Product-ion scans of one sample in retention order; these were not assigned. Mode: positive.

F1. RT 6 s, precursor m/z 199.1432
(57.9363;9) (98.9617;12) (98.9745;32) (116.9494;17) (138.9659;9) (139.0058;16) (139.0919;12) (157.0999;46) (157.9758;77) (199.1440;100)

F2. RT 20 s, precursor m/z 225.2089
(60.0822;7) (88.1141;24) (102.1282;100) (166.0524;7) (179.0461;12) (193.0878;10) (197.0975;10) (207.0443;21) (207.1040;5) (225.2075;21)

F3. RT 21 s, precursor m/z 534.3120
(89.0623;6) (133.0849;7) (354.0397;10) (493.1308;5) (502.1433;5) (516.2618;5) (517.2155;4) (517.2682;6) (517.2888;33) (534.3134;100)

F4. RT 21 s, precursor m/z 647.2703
(260.9265;61) (268.9953;64) (284.9730;47) (315.1357;60) (401.0424;44) (529.2048;70) (565.0408;47) (597.2280;54) (615.2488;100) (629.2221;89)

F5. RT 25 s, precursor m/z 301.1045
(136.9416;100) (180.9776;86) (218.9448;34) (219.0520;14) (227.1193;15) (238.9917;13) (241.0353;24) (255.1071;12) (255.1205;11) (283.1040;9)

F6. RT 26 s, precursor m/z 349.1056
(128.9543;26) (160.8942;19) (245.1133;18) (267.0800;100) (267.1585;37) (270.9222;12) (289.0009;29) (305.0321;20) (317.1236;27) (331.1957;14)

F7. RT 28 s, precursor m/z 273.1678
(59.0645;4) (115.0602;2) (115.0753;2) (135.1219;2) (139.1214;2) (196.1426;2) (213.0981;3) (238.1527;4) (256.1619;5) (273.1675;100)

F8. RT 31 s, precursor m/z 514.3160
(83.0871;2) (100.1136;15) (119.0858;8) (135.0809;2) (281.1393;2) (415.2130;13) (497.3578;1) (514.3157;100)

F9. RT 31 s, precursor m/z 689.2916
(409.1630;100) (416.2142;4) (425.1413;10) (437.1917;44) (453.1664;11) (689.2980;13)

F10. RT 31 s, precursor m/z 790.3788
(105.0714;6) (267.1232;8) (387.1801;100) (404.2067;57) (790.3724;29)

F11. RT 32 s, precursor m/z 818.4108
(119.0865;12) (281.1384;6) (387.1801;29) (404.2062;14) (415.2108;100) (432.2384;43) (818.4088;21)

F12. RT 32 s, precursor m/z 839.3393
(425.1365;28) (453.1670;100) (839.3349;15)

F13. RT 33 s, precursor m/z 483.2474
(69.0454;16) (97.0803;2) (119.0878;19) (135.0801;7) (415.2115;41) (423.2182;12) (429.3242;5) (447.3345;5) (466.3562;5) (483.2478;100)

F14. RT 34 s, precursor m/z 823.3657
(409.1620;22) (437.1921;100) (823.3617;23)

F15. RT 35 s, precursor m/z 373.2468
(59.0605;6) (88.1140;65) (119.0492;7) (176.0849;14) (177.0825;12) (178.0242;6) (201.0560;29) (286.1431;100) (373.2473;69)

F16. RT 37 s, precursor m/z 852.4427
(437.1910;100) (438.1955;97)

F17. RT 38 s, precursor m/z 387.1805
(105.0705;73) (121.0648;14) (175.0144;37) (231.0807;5) (267.1212;5) (275.0670;11) (331.1302;100)

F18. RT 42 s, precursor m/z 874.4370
(119.0855;7) (415.2098;41) (432.2371;7) (443.2039;23) (460.2674;100) (874.4301;16)

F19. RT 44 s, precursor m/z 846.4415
(119.0862;12) (135.0812;5) (281.1388;11) (415.2100;100) (432.2365;36) (846.4372;13)

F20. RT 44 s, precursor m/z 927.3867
(453.1587;16) (513.1786;100) (867.3594;47) (927.3790;57)

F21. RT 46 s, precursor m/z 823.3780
(409.1736;18) (437.1932;100) (823.3771;39)

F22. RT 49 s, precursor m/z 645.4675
(230.2477;100) (231.2511;56)

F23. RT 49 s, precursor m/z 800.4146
(119.0860;11) (281.1365;7) (313.1200;12) (369.1832;57) (386.2092;29) (415.2114;100) (432.2373;26) (800.4124;23)

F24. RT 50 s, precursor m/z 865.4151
(437.1936;20) (451.2078;100) (453.1639;4) (865.4081;30)

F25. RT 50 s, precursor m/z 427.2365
(59.0630;30) (89.0589;2) (101.1098;2) (119.0869;3) (367.0989;3) (391.3391;4) (410.2769;3) (410.3210;5) (427.2350;100)

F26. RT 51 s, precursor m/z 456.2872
(59.0638;19) (88.0790;5) (88.1131;100) (119.0878;10) (156.1377;10) (385.3106;12) (397.2017;8) (403.3248;24) (421.3311;20) (439.3394;17)

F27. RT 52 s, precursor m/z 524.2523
(331.1317;12) (377.0915;5) (387.1936;8) (395.1006;19) (433.1531;7) (451.1640;100) (507.2248;7) (524.2562;17)

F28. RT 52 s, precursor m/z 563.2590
(59.0619;8) (59.0724;2) (149.0881;1) (391.1576;2) (419.1798;2) (441.3016;1) (459.1711;20) (503.2961;7) (527.3027;2) (563.2645;100)

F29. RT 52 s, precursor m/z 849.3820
(415.2094;4) (416.2127;6) (417.2165;8) (435.1778;84) (437.1923;100) (849.3799;48)

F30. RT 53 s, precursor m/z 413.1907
(69.0355;5) (119.0886;8) (129.0566;9) (133.0643;100) (135.0803;8) (151.0743;6) (263.1256;20) (279.1195;68) (395.1832;7) (395.2009;5)

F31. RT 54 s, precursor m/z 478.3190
(119.0845;4) (165.0288;1) (232.1055;1) (285.1452;1) (353.1900;4) (433.1804;7) (434.2552;5) (437.1940;3) (461.2199;21) (478.3207;100)

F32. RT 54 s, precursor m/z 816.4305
(133.0651;10) (251.1294;49) (281.1360;8) (385.2003;43) (402.2261;25) (415.2127;100) (432.2369;34) (439.2515;9) (457.2593;9) (816.4213;26)

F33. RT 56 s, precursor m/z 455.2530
(59.0633;23) (335.1884;1) (438.2320;3) (438.3376;1) (455.2484;100)

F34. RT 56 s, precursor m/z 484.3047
(88.1137;38) (100.1132;6) (251.1271;2) (389.3401;3) (403.3564;8) (413.3415;6) (431.3514;9) (449.3597;10) (467.3729;7) (484.3045;100)

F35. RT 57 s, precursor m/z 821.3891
(407.1829;100) (437.1915;96) (479.2415;5) (821.3863;42)

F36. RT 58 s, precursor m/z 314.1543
(91.0555;76) (92.0592;56) (121.0308;4) (149.0227;100) (150.0272;66) (205.0870;13) (206.0903;27) (279.2295;9) (297.2503;6)

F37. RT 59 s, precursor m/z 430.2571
(88.1134;38) (133.0657;79) (235.1296;4) (251.1287;72) (279.1244;7) (385.2000;15) (413.1969;18) (430.2591;100)

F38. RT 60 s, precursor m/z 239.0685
(59.0519;26) (105.0358;7) (113.0432;7) (127.0533;31) (155.0469;34) (163.0734;26) (197.0959;100)

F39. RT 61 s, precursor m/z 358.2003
(91.0555;8) (149.0228;16) (173.1297;3) (205.0863;8) (229.0433;2) (256.9635;4) (313.1432;32) (341.0936;41) (358.2003;100)

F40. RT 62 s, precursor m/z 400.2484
(88.1132;100) (133.0643;14) (187.1109;5) (233.1167;14) (337.1789;6) (383.1811;4) (400.2483;38)

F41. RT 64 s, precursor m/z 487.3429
(119.0855;3) (263.2277;5) (281.2463;10) (406.3762;3) (416.3638;6) (434.3804;12) (442.2252;5) (469.3381;4) (470.3857;3) (487.3410;100)

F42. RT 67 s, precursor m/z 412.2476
(83.0871;6) (88.1139;11) (100.1121;93) (133.0651;24) (157.0987;10) (245.1152;40) (352.1834;8) (359.2985;19) (377.3046;32) (412.2485;100)

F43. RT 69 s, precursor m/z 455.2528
(59.0632;53) (119.0875;3) (279.1169;4) (397.2078;5) (455.2516;100)

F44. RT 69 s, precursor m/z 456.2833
(59.0623;11) (88.1137;2) (156.1380;16) (251.2025;2) (263.1282;2) (397.1992;6) (421.3282;4) (439.3272;2) (439.3515;2) (456.2835;100)

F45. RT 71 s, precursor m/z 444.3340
(119.0849;19) (299.1646;14) (315.1808;36) (391.3140;22) (398.2037;14) (399.2096;60) (399.2527;65) (427.2120;40) (427.3058;47) (444.3289;100)

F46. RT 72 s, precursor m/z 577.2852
(59.0625;80) (419.1839;100) (456.1828;28) (517.1651;24) (517.2549;30) (517.2839;30) (519.3218;72) (520.3448;60) (536.1957;18) (560.4012;31)

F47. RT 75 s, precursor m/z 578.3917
(184.0734;15) (502.3274;7) (520.3391;100) (578.3934;14)

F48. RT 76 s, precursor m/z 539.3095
(104.1085;6) (240.1014;4) (319.1966;9) (455.1819;8) (502.2593;5) (502.3321;13) (503.4123;5) (509.7755;9) (521.4219;4) (539.3127;100)

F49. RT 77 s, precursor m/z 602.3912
(184.0741;10) (526.3303;6) (544.3403;100) (602.3895;11)

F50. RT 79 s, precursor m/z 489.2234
(59.0641;18) (119.0893;3) (134.0618;3) (249.1182;4) (335.1798;6) (416.2199;5) (431.1762;5) (431.1849;5) (472.2809;6) (489.2277;100)

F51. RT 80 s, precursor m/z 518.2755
(88.1133;7) (146.9815;24) (313.2744;38) (459.2479;100)

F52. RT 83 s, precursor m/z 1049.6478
(483.2424;3) (496.3409;3) (518.3226;7) (520.3411;20) (530.3164;4) (542.3190;20) (543.3226;5) (1037.6318;6) (1037.6681;9) (1049.6469;100)

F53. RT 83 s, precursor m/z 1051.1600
(518.3233;8) (520.3438;9) (542.3220;14) (543.3203;3) (1037.6686;4) (1038.6447;3) (1039.6472;4) (1039.6849;3) (1040.6783;3) (1051.1545;100)

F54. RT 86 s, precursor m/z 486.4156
(263.2359;6) (291.2331;7) (367.3589;9) (397.3446;8) (405.3719;6) (415.3570;43) (433.3652;54) (451.3782;9) (469.3885;100) (486.4147;5)

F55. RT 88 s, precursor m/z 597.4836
(184.0741;21) (478.3304;7) (496.3373;100) (497.3410;20)

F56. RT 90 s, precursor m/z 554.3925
(184.0741;16) (478.3303;7) (496.3404;100) (554.3932;12)

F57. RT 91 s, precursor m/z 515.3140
(104.1077;8) (162.9477;2) (240.0986;2) (313.2732;5) (419.1936;2) (431.1851;4) (478.2602;4) (478.3292;17) (485.7800;5) (515.3121;100)

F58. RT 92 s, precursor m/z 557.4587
(89.0608;17) (133.0854;29) (177.1110;20) (371.2256;99) (372.2318;100) (499.3516;22) (504.4130;22) (522.4196;87) (526.3029;10) (540.4245;55)

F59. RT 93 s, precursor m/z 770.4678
(104.1087;8) (184.0717;5) (478.3166;7) (478.3387;3) (496.3389;23) (496.3789;1) (519.3391;5) (549.2778;4) (770.4705;100)

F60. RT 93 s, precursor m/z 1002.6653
(459.2490;2) (496.3356;14) (518.3173;8) (991.6685;45) (992.6705;4) (1002.6539;100)

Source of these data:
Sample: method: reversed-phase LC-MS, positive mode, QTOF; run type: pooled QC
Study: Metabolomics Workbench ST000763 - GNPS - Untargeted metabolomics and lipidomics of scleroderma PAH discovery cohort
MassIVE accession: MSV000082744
